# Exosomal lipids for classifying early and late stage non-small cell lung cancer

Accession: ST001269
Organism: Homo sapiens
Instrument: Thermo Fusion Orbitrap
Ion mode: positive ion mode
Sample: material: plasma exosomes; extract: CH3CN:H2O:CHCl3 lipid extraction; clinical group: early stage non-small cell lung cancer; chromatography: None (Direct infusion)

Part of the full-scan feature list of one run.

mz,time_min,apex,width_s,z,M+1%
647.459,0.80,1.6e6,49,1,42
458.348,0.80,1.1e6,54,1,24
458.322,0.80,5.4e5,65,-,-
414.321,0.80,3.8e5,60,1,26
444.405,0.80,3.8e5,60,1,27
436.309,0.80,3.6e5,135,-,-
760.582,0.80,2.3e5,38,-,-
371.146,0.80,2.3e5,49,-,-
414.296,0.80,2.3e5,140,2,47
898.610,0.80,2.0e5,60,1,48
692.494,0.80,1.7e5,60,-,-
618.421,0.80,1.5e5,44,-,-
594.161,0.80,1.5e5,49,-,-
574.395,0.80,1.4e5,44,-,-
638.520,0.80,1.4e5,54,-,-
486.343,0.80,1.1e5,38,-,-
942.636,0.80,1.1e5,44,-,-
706.474,0.80,1.1e5,44,-,-
648.432,0.80,1.1e5,60,-,-
548.407,0.80,1.0e5,38,-,-
604.406,0.80,9.8e4,44,-,-
348.181,0.80,9.4e4,38,-,-
692.458,0.80,8.1e4,49,-,-
547.359,0.80,7.3e4,38,-,-
408.308,0.89,4.1e5,183,-,-
546.374,0.89,3.4e5,178,-,-
637.970,0.89,3.3e5,183,-,-
419.316,0.89,2.9e5,60,1,29
787.604,0.89,2.4e5,183,-,-
355.070,0.89,2.3e5,183,-,-
558.421,0.89,1.3e5,49,-,-
516.390,0.89,1.2e5,60,-,-
428.382,0.89,1.0e5,54,-,-
746.646,0.89,7.8e4,54,-,-
338.342,0.98,1.9e7,38,-,-
360.324,0.98,4.0e6,183,1,23
282.204,0.98,1.1e6,178,-,-
754.617,0.98,1.1e6,178,-,-
440.410,0.98,9.0e5,183,-,-
685.436,0.98,8.0e5,178,-,-
666.618,0.98,7.0e5,178,-,-
340.357,0.98,5.4e5,183,-,-
527.403,0.98,5.1e5,183,-,-
336.326,0.98,5.0e5,183,-,-
480.335,0.98,4.7e5,183,2,52
445.120,0.98,4.6e5,183,-,-
437.374,0.98,4.3e5,178,-,-
502.348,0.98,4.2e5,183,2,55
1000.788,0.98,4.2e5,178,-,-
409.342,0.98,3.8e5,183,-,-
524.361,0.98,3.8e5,183,-,-
369.352,0.98,3.7e5,183,-,-
321.315,0.98,3.6e5,183,-,-
876.802,0.98,2.9e5,183,-,-
782.570,0.98,2.9e5,178,-,-
638.378,0.98,2.7e5,178,1,36
500.379,0.98,2.0e5,178,-,-
900.801,0.98,1.9e5,183,-,-
524.290,0.98,1.6e5,178,-,-
537.535,0.98,1.5e5,172,-,-
671.574,0.98,1.4e5,167,-,-
751.562,0.98,1.2e5,81,-,-
530.369,0.98,1.1e5,65,-,-
744.583,0.98,1.1e5,38,-,-
995.986,0.98,1.1e5,168,-,-
370.295,0.98,1.0e5,60,-,-
448.350,0.98,1.0e5,178,-,-
560.379,0.98,1.0e5,54,-,-
489.314,0.98,9.8e4,108,-,-
469.329,0.98,9.7e4,81,-,-
682.498,0.98,8.9e4,54,-,-
441.298,0.98,8.6e4,38,-,-
328.249,0.98,8.4e4,108,-,-
512.416,0.98,8.1e4,33,-,-
367.376,0.98,7.4e4,91,-,-
659.481,1.07,4.1e5,178,-,-
547.520,1.07,3.7e5,183,-,-
571.931,1.07,3.5e5,178,-,-
579.427,1.07,3.0e5,178,-,-
535.400,1.07,3.0e5,178,-,-
601.440,1.07,3.0e5,178,-,-
491.374,1.07,2.7e5,178,-,-
860.667,1.07,2.3e5,178,-,-
765.578,1.07,2.1e5,81,-,-
568.889,1.07,1.9e5,183,-,-
903.821,1.07,1.7e5,178,-,-
684.562,1.07,1.4e5,54,-,-
778.590,1.07,1.3e5,48,-,-
662.448,1.07,1.3e5,54,-,-
806.570,1.07,1.1e5,161,-,-
467.301,1.07,9.8e4,48,-,-
462.357,1.07,9.7e4,102,-,-
920.688,1.07,9.4e4,167,-,-
808.585,1.07,9.2e4,65,-,-
520.492,1.07,7.9e4,65,-,-
489.692,1.07,7.1e4,113,-,-
580.336,1.16,2.9e5,178,-,-
680.633,1.16,2.6e5,183,-,-
638.892,1.16,2.3e5,59,-,-
1002.795,1.16,1.1e5,167,-,-
700.557,1.16,9.6e4,161,-,-
502.316,1.16,9.3e4,161,-,-
338.342,1.25,1.9e7,22,1,25
753.613,1.25,2.5e6,178,-,-
310.310,1.25,7.9e5,183,-,-
549.416,1.25,6.7e5,183,-,-
593.442,1.25,6.1e5,183,-,-
786.601,1.25,5.4e5,178,-,-
529.399,1.25,5.2e5,178,-,-
637.468,1.25,5.2e5,178,-,-
505.390,1.25,4.3e5,183,-,-
686.439,1.25,3.9e5,178,-,-
279.093,1.25,3.2e5,178,-,-
784.585,1.25,3.0e5,178,-,-
447.347,1.25,3.0e5,183,-,-
250.178,1.25,3.0e5,183,-,-
557.413,1.25,3.0e5,178,-,-
760.585,1.25,2.8e5,59,-,-
586.353,1.25,2.8e5,178,-,-
630.379,1.25,2.7e5,178,-,-
874.786,1.25,2.6e5,178,-,-
665.461,1.25,2.6e5,178,-,-
829.799,1.25,2.5e5,178,-,-
816.641,1.25,2.5e5,178,-,-
376.319,1.25,2.3e5,183,-,-
524.863,1.25,2.2e5,59,-,-
685.415,1.25,2.2e5,70,1,45
1194.818,1.25,2.2e5,178,-,-
772.615,1.25,2.2e5,178,-,-
391.284,1.25,2.2e5,183,-,-
877.805,1.25,2.1e5,178,-,-
612.414,1.25,1.9e5,54,-,-
855.587,1.25,1.5e5,60,-,-
173.448,1.25,1.5e5,54,-,-
161.096,1.25,1.4e5,65,-,-
725.521,1.25,1.3e5,178,-,-
556.263,1.25,1.1e5,59,-,-
703.575,1.25,1.0e5,75,-,-
433.331,1.25,9.8e4,70,-,-
528.406,1.25,9.7e4,81,-,-
677.320,1.25,9.6e4,38,-,-
444.368,1.25,8.8e4,129,-,-
993.749,1.25,8.6e4,32,-,-
736.484,1.25,8.3e4,44,-,-
647.645,1.25,7.7e4,22,-,-
446.260,1.25,6.9e4,70,-,-
675.678,1.34,1.5e6,183,-,-
758.570,1.34,7.4e5,178,-,-
536.165,1.34,4.9e5,183,-,-
527.905,1.34,3.6e5,178,-,-
442.337,1.34,2.8e5,178,-,-
902.817,1.34,2.7e5,178,-,-
904.693,1.34,2.7e5,178,-,-
681.996,1.34,2.3e5,178,-,-
458.824,1.34,2.2e5,140,-,-
546.876,1.34,2.1e5,76,-,-
436.810,1.34,1.9e5,183,-,-
565.567,1.34,1.7e5,183,-,-
728.588,1.34,1.6e5,183,-,-
713.447,1.34,1.2e5,167,-,-
372.347,1.34,9.3e4,81,-,-
462.147,1.43,1.0e6,183,-,-
371.101,1.43,7.3e5,183,-,-
617.381,1.43,1.2e5,75,-,-
550.823,1.43,7.6e4,27,-,-
704.441,1.52,7.6e4,97,-,-
758.222,1.52,6.5e4,38,-,-
436.870,1.61,7.0e4,59,-,-
698.416,1.70,6.1e4,65,-,-
362.926,1.79,4.9e5,151,-,-
838.838,1.79,1.2e5,118,-,-
504.858,1.79,1.0e5,118,-,-
608.877,1.79,8.5e4,75,-,-
540.889,1.79,8.3e4,59,-,-
634.876,1.88,5.0e5,129,-,-
242.925,1.88,7.7e4,86,-,-
446.888,1.97,7.1e4,102,-,-
461.364,2.06,1.9e5,178,-,-
504.367,2.06,8.8e4,48,-,-
560.872,2.15,9.3e4,129,-,-
210.185,2.15,8.9e4,151,-,-
582.863,2.15,7.2e4,48,-,-
669.180,2.15,7.1e4,48,-,-
688.551,2.15,6.7e4,59,-,-
640.833,2.24,7.0e4,70,-,-
431.917,2.24,6.4e4,48,-,-
1214.932,2.32,1.1e5,43,-,-
443.638,2.32,7.1e4,43,-,-
270.147,2.32,6.7e4,54,-,-
703.416,2.32,6.5e4,54,-,-
600.290,2.41,5.9e4,43,-,-
203.081,2.50,6.5e5,183,-,-
467.301,2.50,8.8e4,43,-,-
537.169,2.50,6.9e4,75,-,-
304.248,2.50,6.7e4,59,-,-
466.248,2.59,1.7e5,172,-,-
641.149,2.59,1.1e5,118,-,-
904.833,2.59,9.2e4,97,-,-
401.262,2.59,9.0e4,54,-,-
462.357,2.59,8.3e4,43,-,-
